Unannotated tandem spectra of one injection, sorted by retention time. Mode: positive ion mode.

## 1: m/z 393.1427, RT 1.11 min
strong (>30%): 252.037 268.170 279.107 306.772 376.240
medium (5-30%): 113.053 120.084 149.074 159.147 168.991 245.116 253.234 260.241 267.168 269.025 269.235 279.991 281.242 287.209 291.209 292.147 309.178 320.334 352.116 373.388 375.069 377.146 390.805

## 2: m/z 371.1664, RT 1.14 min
strong (>30%): 111.106 129.098 147.110 240.783 241.047 259.074 355.139
medium (5-30%): 168.961 225.991 240.219 241.226 306.944 308.135 309.178 310.131 311.959 318.116 327.199 334.083 349.837 350.421 350.988 352.140 354.097 356.025 357.710 359.053 367.218

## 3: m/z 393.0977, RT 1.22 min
strong (>30%): 148.947 268.208 269.178 328.870 335.106 376.071 376.368
medium (5-30%): 166.965 167.114 207.084 213.143 235.897 239.053 249.229 251.224 259.923 261.086 261.806 265.084 267.141 312.053 324.147 345.928 347.022 351.772 356.835 371.023 377.115

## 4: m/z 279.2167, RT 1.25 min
strong (>30%): 148.962 167.004 180.047 204.973 219.039 220.062 260.022 261.211 261.929 263.165
medium (5-30%): 104.991 124.147 137.006 147.084 149.897 151.147 152.147 163.022 164.084 184.959 186.932 193.053 201.008 204.148 215.178 246.991 252.084 274.960

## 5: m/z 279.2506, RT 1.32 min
strong (>30%): 165.091 201.022 207.147 219.065 260.971
medium (5-30%): 110.085 125.084 133.028 141.115 144.022 162.022 172.899 180.052 183.928 187.204 190.053 194.053 197.021 204.832 205.138 214.866 219.942 220.958 237.053 248.954 255.305 262.078 263.093

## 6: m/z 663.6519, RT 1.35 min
strong (>30%): 551.251 552.261 607.271
medium (5-30%): 495.253 496.275 551.871 587.988 607.522 608.297 617.571 619.896 640.272 645.590
weak (<5%): 390.022 541.804 542.961 549.171 578.992 609.393 618.049 643.507 646.719

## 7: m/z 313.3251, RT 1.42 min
strong (>30%): 122.928 137.131 239.182 254.005 257.255 280.334 295.224 296.242
medium (5-30%): 121.108 124.928 132.084 135.022 149.116 151.021 155.116 161.052 184.960 227.178 251.052 258.958 267.208 269.084 269.897 272.303 281.834 286.178 293.678 295.889

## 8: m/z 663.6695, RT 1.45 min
strong (>30%): 551.261 552.281 607.317 608.281
medium (5-30%): 338.162 408.174 495.187 551.426 553.286 579.460 600.982 622.211 624.111 642.274
weak (<5%): 336.191 337.366 496.056 497.255 536.709 573.303 599.708 600.740 609.319 619.899 628.997 631.241 645.845 646.735

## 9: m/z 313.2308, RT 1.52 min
strong (>30%): 123.089 135.053 189.053 198.053 201.147 227.928 243.085 249.044 253.107 253.984 257.133 257.289 266.176 267.149 268.053 282.053 285.293 291.803 292.741 311.677
medium (5-30%): 169.052 174.022 183.897 209.115 237.084 252.209 265.740 296.371

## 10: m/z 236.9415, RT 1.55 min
strong (>30%): 118.032
medium (5-30%): 108.048 119.084 149.982 177.115 195.030 219.921
weak (<5%): 166.970 178.006 179.022 219.029

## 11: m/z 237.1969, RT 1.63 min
strong (>30%): 118.013
medium (5-30%): 177.068 195.038 219.013
weak (<5%): 108.024 119.022

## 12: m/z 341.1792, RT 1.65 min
strong (>30%): 106.990 108.865 109.150 111.101 125.022 147.084 193.241 208.021 220.990 228.053 228.741 230.033 240.959 248.084 265.055 265.928 268.928 281.928 282.221 312.234 314.178 321.053 321.861 322.177 323.173 326.116 328.086
medium (5-30%): 299.834

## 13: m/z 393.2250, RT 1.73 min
strong (>30%): 267.100 268.119 279.894 281.070 282.172 334.166
medium (5-30%): 212.240 221.099 225.178 226.116 237.081 238.928 251.205 269.121 270.115 294.994 321.272 336.053 337.321 337.741 352.099 355.897 362.991 365.741 367.772 375.201 375.859 376.156

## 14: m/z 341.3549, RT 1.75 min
strong (>30%): 108.021 145.115 212.053 221.084 228.905 229.118 253.959 276.973 282.313 318.070 319.023 319.834 323.124 323.866 325.053 328.062
medium (5-30%): 153.146 159.053 163.084 183.053 220.053 251.120 263.834 268.053 306.976 307.183 310.303 312.022

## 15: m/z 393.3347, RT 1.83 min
strong (>30%): 267.123 268.150 269.151 275.127 281.138 359.179 376.283
medium (5-30%): 149.053 199.024 240.272 241.106 251.136 294.991 295.220 311.213 326.339 331.276 334.053 335.233 339.147 346.834 348.244 355.992 370.987 371.944 373.840 375.121 389.474

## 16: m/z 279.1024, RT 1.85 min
strong (>30%): 149.067 180.069 205.076 215.140 217.141 219.052 238.866 259.183 261.056 263.318
medium (5-30%): 105.111 125.025 152.115 152.990 163.030 166.991 186.110 189.196 203.864 220.022 233.180 235.049 236.996 242.991 245.184 253.897 259.264 261.240

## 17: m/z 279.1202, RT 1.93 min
strong (>30%): 121.129 148.968 156.147 161.070 180.042 187.131 189.053 201.097 217.175 219.090 235.133 242.053 245.161 259.184 260.834 262.073
medium (5-30%): 135.084 147.147 205.026 215.209 220.053 222.769 223.179 233.065 239.937 243.183 247.960 261.118

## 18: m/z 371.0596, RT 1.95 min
strong (>30%): 129.095 147.041 240.832 258.762 259.146
medium (5-30%): 111.130 112.072 207.178 223.991 237.147 240.058 241.062 241.238 244.084 260.163 271.053 296.179 307.023 327.024 330.084 348.775 352.710 353.272 354.931 355.138 356.012 358.773 364.388

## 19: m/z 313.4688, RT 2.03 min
strong (>30%): 136.838 176.085 187.143 195.022 211.209 221.929 223.944 224.960 231.928 239.116 251.902 256.086 257.244 267.035 275.303 276.928 279.022 280.272 287.960 291.085 294.928 295.369 296.227
medium (5-30%): 129.115 204.992 222.959 294.210 300.709

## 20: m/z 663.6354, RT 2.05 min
strong (>30%): 551.281 607.338 608.285
medium (5-30%): 495.160 527.807 552.271 599.776 608.568 609.245 639.866 641.491
weak (<5%): 276.269 317.022 425.866 519.990 531.897 541.804 549.275 553.550 602.074 603.179 604.147 615.085 625.647 636.741 645.785

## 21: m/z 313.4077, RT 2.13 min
strong (>30%): 109.094 222.908 254.005 257.271 295.243
medium (5-30%): 171.934 173.084 196.990 199.069 216.084 234.021 253.303 255.021 256.865 258.116 267.302 269.241 272.054 273.803 275.772 279.177 283.209 286.897 293.902 294.946 295.740 296.989 297.275

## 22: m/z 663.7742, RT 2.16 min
strong (>30%): 551.291 607.324 608.318
medium (5-30%): 495.162 536.053 552.193 552.375 553.269 600.010 600.730 616.846 644.729 647.185
weak (<5%): 334.022 361.022 430.772 496.331 497.219 555.054 583.928 597.053 601.810 626.272 627.899 628.743 632.397 641.553 657.241

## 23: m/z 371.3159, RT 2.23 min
strong (>30%): 129.075 147.045 259.124
medium (5-30%): 111.137 129.969 216.084 236.012 240.251 241.115 242.134 243.303 251.803 258.725 260.110 267.054 298.679 309.304 317.304 325.813 342.286 342.900 351.897 352.176 354.221 354.998 356.334 357.006
weak (<5%): 351.418

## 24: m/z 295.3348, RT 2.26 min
strong (>30%): 122.991 179.147 183.991 250.897 251.204 276.197 277.250 279.183
medium (5-30%): 105.085 212.147 221.209 223.022 232.209 236.991 237.803 239.023 247.741 249.928 251.865 253.297 254.147 259.072 259.246 273.697 275.865 277.087 278.834 280.893

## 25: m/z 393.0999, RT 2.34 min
strong (>30%): 113.144 149.081 226.179 234.116 260.055 267.271 268.027 268.208 269.223 275.115 279.090 281.211 287.178 294.366 309.710 351.897 370.701 371.225 373.803 376.160 377.048
medium (5-30%): 166.969 204.116 261.145 333.125 335.188 344.928 375.923

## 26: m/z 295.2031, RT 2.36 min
strong (>30%): 218.022 225.158 230.959 231.183 239.100 277.930 278.304 279.182
medium (5-30%): 117.928 121.115 143.141 146.865 175.116 216.990 223.115 232.053 235.991 245.147 245.803 256.085 263.897 273.115 276.010 276.803 277.128 280.021 280.733 281.104

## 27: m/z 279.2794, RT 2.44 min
strong (>30%): 101.959 112.022 149.022 163.078 165.178 219.065 221.210 245.160 261.220 263.289
medium (5-30%): 111.053 160.101 180.009 181.053 182.211 197.240 201.031 204.762 205.012 209.022 220.084 231.991 233.204 238.928 243.149 252.179 258.929 260.177

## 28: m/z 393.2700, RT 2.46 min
strong (>30%): 171.116 228.025 268.152 269.142 278.859 281.065 309.195 330.061 333.400 363.147 372.339 376.065 390.431
medium (5-30%): 173.071 190.959 245.103 253.273 267.121 313.710 317.023 326.178 332.002 347.085 352.023 372.085 373.943 377.280 391.743

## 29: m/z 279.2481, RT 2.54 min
strong (>30%): 121.157 149.089 167.019 180.008 190.865 219.021 220.065 233.085 236.088 245.193 260.234 261.947 263.185
medium (5-30%): 111.094 114.147 161.053 182.178 200.967 205.061 205.996 207.022 208.142 219.255 237.241 251.091 259.146 261.209 262.836

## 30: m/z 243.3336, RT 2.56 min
strong (>30%): 164.997 186.202 190.967 215.150 218.772
medium (5-30%): 115.051 120.053 135.086 143.053 152.959 181.022 181.896 183.115 185.928 187.210 195.834 199.033 200.053 211.926 214.897 223.897 224.835 225.990 226.214
weak (<5%): 132.111 164.080

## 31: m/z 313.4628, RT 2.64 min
strong (>30%): 168.928 181.084 182.039 184.022 209.897 248.928 251.967 253.179 253.955 257.233 258.209 259.178 267.022 271.053 279.241 296.147
medium (5-30%): 138.866 144.053 146.178 161.083 173.083 187.209 191.022 198.990 203.147 250.990 293.992 295.118

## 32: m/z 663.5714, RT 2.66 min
strong (>30%): 551.306 607.265 608.252
medium (5-30%): 334.275 495.180 510.835 530.866 552.171 552.378 553.292 568.258 573.709 576.710 600.881 605.867 607.413 607.747 608.480 609.210 616.946 617.740 620.837 627.336 627.993 640.209 643.800 645.139 646.230

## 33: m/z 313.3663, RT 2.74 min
strong (>30%): 109.116 253.941 257.203 268.116 270.272 294.178 294.981 295.357
medium (5-30%): 145.000 170.178 176.113 178.991 179.866 185.115 187.208 188.000 211.022 214.148 234.928 249.053 249.959 258.303 269.083 272.865 281.147 293.949 296.866 311.272

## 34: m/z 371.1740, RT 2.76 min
strong (>30%): 129.073 147.033 258.812 259.061
medium (5-30%): 111.048 130.019 220.277 220.991 236.032 239.916 240.889 243.105 255.983 259.764 279.240 307.112 308.803 323.978 326.147 337.024 342.050 342.214 343.795 350.162 352.010 353.952 355.015 364.335

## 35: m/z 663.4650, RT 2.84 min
strong (>30%): 551.305 607.302 608.317
medium (5-30%): 267.053 405.834 492.042 495.217 552.261 600.244 601.026 601.878 608.716 617.820 645.079 645.834
weak (<5%): 551.759 553.365 565.735 596.646 607.519 613.428 616.555 616.870 626.776 641.460 642.743 644.642 645.336

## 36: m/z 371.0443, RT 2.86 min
strong (>30%): 129.054 146.998 240.991 259.143 307.067 355.031
medium (5-30%): 111.087 130.097 148.053 223.147 232.834 235.967 236.114 239.904 241.959 249.055 258.715 262.928 287.032 291.834 297.807 334.090 340.959 348.361 352.922 354.183 356.012 363.803

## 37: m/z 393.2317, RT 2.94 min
strong (>30%): 147.084 243.950 248.994 251.169 268.162 278.897 281.151 282.113 346.880 376.255
medium (5-30%): 117.115 163.004 167.076 199.053 224.928 250.963 267.104 269.301 305.209 315.082 332.178 336.959 347.758 356.020 375.053 376.940 378.366 378.682

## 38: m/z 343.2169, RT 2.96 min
strong (>30%): 161.147 182.037 263.068 281.026 297.018 298.954 307.054 327.181
medium (5-30%): 111.147 193.074 196.969 208.976 210.989 245.166 252.011 254.116 264.942 267.110 279.912 282.934 286.264 300.928 303.179 322.897 323.987 325.093 325.991 326.183

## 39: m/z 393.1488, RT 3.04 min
strong (>30%): 149.064 157.091 173.076 242.022 259.147 267.724 268.174 269.164 280.053 280.996 291.209 358.182 372.962 373.179 375.872 376.217
medium (5-30%): 247.959 251.120 268.909 277.209 279.145 281.865 320.116 352.178 352.991 357.929 363.120 375.147

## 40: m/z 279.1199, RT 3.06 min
strong (>30%): 173.158 180.093 203.051 205.055 208.053 219.014 219.970 243.025 244.084 245.163 259.001 260.038 261.189 265.022
medium (5-30%): 113.147 120.959 134.115 138.116 153.014 178.115 190.147 204.819 232.241 242.741 255.802 262.053 263.093 263.245

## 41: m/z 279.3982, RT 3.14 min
strong (>30%): 149.050 163.147 180.046 190.116 204.930 207.178 208.116 219.959 234.116 243.248 245.147 261.156 261.713 263.114
medium (5-30%): 121.021 159.209 167.061 179.178 193.115 200.931 219.235 223.022 236.116 236.998 246.991 256.084 261.976 276.772

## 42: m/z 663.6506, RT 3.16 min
strong (>30%): 551.215 607.303 608.406
medium (5-30%): 463.085 480.803 495.251 496.130 533.959 549.232 552.055 552.315 553.234 575.803 580.492 599.867 600.927 615.868 616.768 617.861 618.398 618.588 621.843 629.294 637.897 644.824 645.863 647.651 660.930

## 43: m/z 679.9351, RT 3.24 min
strong (>30%): 375.186 428.491 500.203 503.960 511.180 546.022 561.083 593.449 596.113 604.836 613.459 614.848 615.734 616.711 618.772 623.180 623.557 628.178 632.055 632.919 634.740 634.991 641.788 644.682 660.430 661.090 661.751 662.272

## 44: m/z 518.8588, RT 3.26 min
strong (>30%): 499.010 500.239 500.918 501.233 501.772
medium (5-30%): 248.115 312.740 337.241 356.384 360.036 377.678 408.055 436.116 444.150 451.116 454.906 456.954 463.084 463.765 465.894 471.844 473.822 474.899 482.993 499.588 499.942 503.049 508.272

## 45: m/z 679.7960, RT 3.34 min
strong (>30%): 615.340 616.116 632.579 661.773 672.647
medium (5-30%): 415.867 490.053 505.995 528.114 543.835 587.678 594.930 600.730 615.639 615.901 617.843 623.943 632.900 634.005 639.061 647.741 652.046 659.710 662.641 662.920 663.210 669.991 670.429

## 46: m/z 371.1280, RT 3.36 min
strong (>30%): 111.103 129.054 133.139 147.053 177.015 240.904 259.090 327.237
medium (5-30%): 130.039 203.153 221.108 239.990 258.892 259.214 285.109 291.007 317.334 324.045 325.346 326.020 326.803 352.909 353.397 353.955 354.998 355.999 356.338 356.804

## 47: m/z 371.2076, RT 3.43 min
strong (>30%): 111.041 129.068 147.047 177.053 240.918 258.823 259.102 306.993 352.038 355.050
medium (5-30%): 133.057 136.084 157.991 223.209 235.813 241.174 242.170 259.319 273.059 308.137 310.214 320.679 327.084 340.946 346.780 353.968 360.086 366.710

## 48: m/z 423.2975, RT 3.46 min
strong (>30%): 157.071 173.054 184.022 223.079 254.241 267.928 283.217 294.978 309.939 317.044 327.084 347.116 349.993 350.967 357.022 362.104 364.993 380.053 380.946 385.866 394.304 400.803 404.024 406.042 410.022 410.804 414.241 421.772

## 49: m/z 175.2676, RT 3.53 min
strong (>30%): 154.987 156.105
medium (5-30%): 145.176 155.096 156.989
weak (<5%): 132.020

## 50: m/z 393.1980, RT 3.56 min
strong (>30%): 244.236 268.159 269.140 281.198 330.112 332.114 347.977 371.964 374.219 375.164 376.225 377.098
medium (5-30%): 133.116 208.990 235.173 251.145 260.940 307.115 321.125 334.088 335.926 346.062 346.814 352.147 373.800 377.274 382.681 384.053

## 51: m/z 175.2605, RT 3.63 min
strong (>30%): 155.140 155.954 158.897
medium (5-30%): 130.922 156.066

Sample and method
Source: Fungi
MS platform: amaZon X
Study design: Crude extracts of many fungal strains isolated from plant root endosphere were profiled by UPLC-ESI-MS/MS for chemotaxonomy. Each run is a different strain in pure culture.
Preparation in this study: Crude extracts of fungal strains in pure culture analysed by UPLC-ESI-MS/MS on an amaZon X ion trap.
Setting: root endosphere isolate
Method: UPLC-ESI-MS/MS, amaZon X
Material: crude extract of pure fungal culture
Title: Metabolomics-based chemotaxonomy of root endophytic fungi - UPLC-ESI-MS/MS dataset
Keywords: Endophytes, Fungi
